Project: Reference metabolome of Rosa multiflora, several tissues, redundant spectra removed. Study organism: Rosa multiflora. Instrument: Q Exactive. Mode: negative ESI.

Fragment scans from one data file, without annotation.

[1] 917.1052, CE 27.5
intense (> 30 %):
300.027,615.099
moderate (10–30 %):
255.030,271.024,300.999,301.035,463.088,616.102
faint (≤ 10 %):
107.014,125.025,151.004,163.003,169.014,178.998,243.030

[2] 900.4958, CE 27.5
intense (> 30 %):
62.985,69.921,777.863
moderate (10–30 %):
169.047,216.021,605.449

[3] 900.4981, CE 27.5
intense (> 30 %):
71.014,80.965,89.025,115.003,277.218,278.220,319.334,356.889,471.348
moderate (10–30 %):
113.001,213.834,315.887

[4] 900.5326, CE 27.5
intense (> 30 %):
116.929
moderate (10–30 %):
71.014,99.926
faint (≤ 10 %):
78.959,79.979,96.960,138.147,231.819,535.461

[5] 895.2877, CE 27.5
intense (> 30 %):
477.103
moderate (10–30 %):
119.050,125.024,145.030,163.040,169.014
faint (≤ 10 %):
107.014,123.009,133.066,139.004,151.004,161.025,161.061,168.006,177.055,205.051,211.025,235.061,265.072,478.107

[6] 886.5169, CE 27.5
intense (> 30 %):
61.988

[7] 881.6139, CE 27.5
intense (> 30 %):
443.352,505.353
moderate (10–30 %):
425.343,487.343,506.356
faint (≤ 10 %):
61.988,71.050,205.160,441.337,444.355,475.344,488.345

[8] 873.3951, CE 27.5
intense (> 30 %):
116.929
moderate (10–30 %):
99.926
faint (≤ 10 %):
61.988,73.029,117.019,117.929

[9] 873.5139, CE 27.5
intense (> 30 %):
61.988,88.988,277.216,341.232
moderate (10–30 %):
72.905,80.965,89.024,122.041,259.298,283.925,529.643,642.209

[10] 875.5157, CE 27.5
intense (> 30 %):
183.139,227.129
moderate (10–30 %):
165.128
faint (≤ 10 %):
184.142,228.132

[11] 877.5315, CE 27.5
intense (> 30 %):
183.139,227.129
moderate (10–30 %):
165.128
faint (≤ 10 %):
184.142,228.132

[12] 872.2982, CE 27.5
intense (> 30 %):
61.988

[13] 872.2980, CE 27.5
intense (> 30 %):
61.988

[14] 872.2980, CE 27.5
intense (> 30 %):
61.988

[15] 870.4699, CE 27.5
intense (> 30 %):
61.988

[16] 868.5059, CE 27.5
intense (> 30 %):
61.988

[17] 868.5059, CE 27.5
intense (> 30 %):
61.988

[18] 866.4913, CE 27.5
intense (> 30 %):
61.988

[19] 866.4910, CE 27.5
intense (> 30 %):
61.988

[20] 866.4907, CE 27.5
intense (> 30 %):
61.988
faint (≤ 10 %):
80.965

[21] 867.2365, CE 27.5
intense (> 30 %):
255.030,273.077,284.033,285.040,431.098
moderate (10–30 %):
167.035,227.035,432.102
faint (≤ 10 %):
81.035,93.034,119.050,123.045,125.024,179.035,228.038,229.051,256.035,257.043,274.081,286.043,433.106,435.131

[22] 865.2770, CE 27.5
intense (> 30 %):
227.035,255.030,284.032,447.093
moderate (10–30 %):
285.040,448.096
faint (≤ 10 %):
71.014,256.035,373.188

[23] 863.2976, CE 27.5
intense (> 30 %):
191.056
moderate (10–30 %):
337.093
faint (≤ 10 %):
85.030,93.035,192.060

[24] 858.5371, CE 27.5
intense (> 30 %):
82.954,84.009,277.217
faint (≤ 10 %):
61.988,84.951,236.748,243.813,278.219

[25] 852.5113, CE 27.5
intense (> 30 %):
61.988

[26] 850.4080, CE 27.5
intense (> 30 %):
61.988

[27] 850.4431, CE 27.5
intense (> 30 %):
61.988

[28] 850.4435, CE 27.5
intense (> 30 %):
61.988

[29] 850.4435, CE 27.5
intense (> 30 %):
61.988

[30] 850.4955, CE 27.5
intense (> 30 %):
61.988

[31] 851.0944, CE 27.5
intense (> 30 %):
300.027,300.999,505.099
moderate (10–30 %):
255.030,271.025,301.034
faint (≤ 10 %):
151.004,178.999,185.025,201.019,229.015,243.030,272.029,283.997,299.992,302.003,506.102

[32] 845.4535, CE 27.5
intense (> 30 %):
88.988
moderate (10–30 %):
60.993,89.024,209.118
faint (≤ 10 %):
59.014,61.988,71.014,87.009,88.004,125.024,255.233,397.134

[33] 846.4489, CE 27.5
intense (> 30 %):
61.988

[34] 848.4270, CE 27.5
intense (> 30 %):
61.988

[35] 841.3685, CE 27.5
intense (> 30 %):
116.929
moderate (10–30 %):
99.926
faint (≤ 10 %):
73.029,117.019,117.929

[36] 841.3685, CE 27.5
intense (> 30 %):
116.929
moderate (10–30 %):
99.926
faint (≤ 10 %):
73.029,117.019,117.929

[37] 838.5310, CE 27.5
intense (> 30 %):
61.988

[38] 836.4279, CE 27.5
intense (> 30 %):
61.988

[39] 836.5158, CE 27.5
intense (> 30 %):
61.988

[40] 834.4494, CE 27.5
intense (> 30 %):
61.988
faint (≤ 10 %):
78.919

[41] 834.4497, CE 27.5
intense (> 30 %):
61.988

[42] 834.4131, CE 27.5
intense (> 30 %):
61.988
faint (≤ 10 %):
169.014

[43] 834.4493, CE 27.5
intense (> 30 %):
61.988

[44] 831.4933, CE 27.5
intense (> 30 %):
79.957,80.965,831.493
moderate (10–30 %):
94.981,164.986,225.007
faint (≤ 10 %):
61.988,63.962,71.014,73.029,78.986,85.030,87.008,101.024,106.981,122.976,125.024,134.976,136.991,148.991,152.986,206.997,255.233,283.049,537.274,575.254

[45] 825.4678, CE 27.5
intense (> 30 %):
80.965,825.463
moderate (10–30 %):
79.957,94.981,164.986,225.007,709.382
faint (≤ 10 %):
61.988,63.962,71.014,78.959,78.986,85.029,87.009,96.960,97.029,101.024,106.981,122.976,125.024,134.976,136.991,148.991,152.987,206.996,541.195,710.387,765.413

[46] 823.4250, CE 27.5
intense (> 30 %):
61.988,209.118,309.206,823.419
moderate (10–30 %):
80.965,227.129,487.341
faint (≤ 10 %):
61.958,81.904,116.929,125.024,137.107,197.119,236.986,286.736,321.774,357.783,386.982,445.208,445.508,451.228

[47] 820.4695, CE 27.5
intense (> 30 %):
61.988

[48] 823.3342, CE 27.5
intense (> 30 %):
61.988,78.959,116.929,823.331
moderate (10–30 %):
99.926,115.921,152.996,178.884,179.892,180.901,196.895,209.118
faint (≤ 10 %):
70.002,70.007,80.965,96.969,150.980,164.986,172.954,225.007,235.918,236.925,252.920,356.011,389.008,732.290,755.282,791.308

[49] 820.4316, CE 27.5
intense (> 30 %):
61.988
faint (≤ 10 %):
80.965,94.981,197.118,279.233,293.212,309.207,820.423

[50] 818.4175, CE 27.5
intense (> 30 %):
61.988

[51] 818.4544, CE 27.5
intense (> 30 %):
61.988
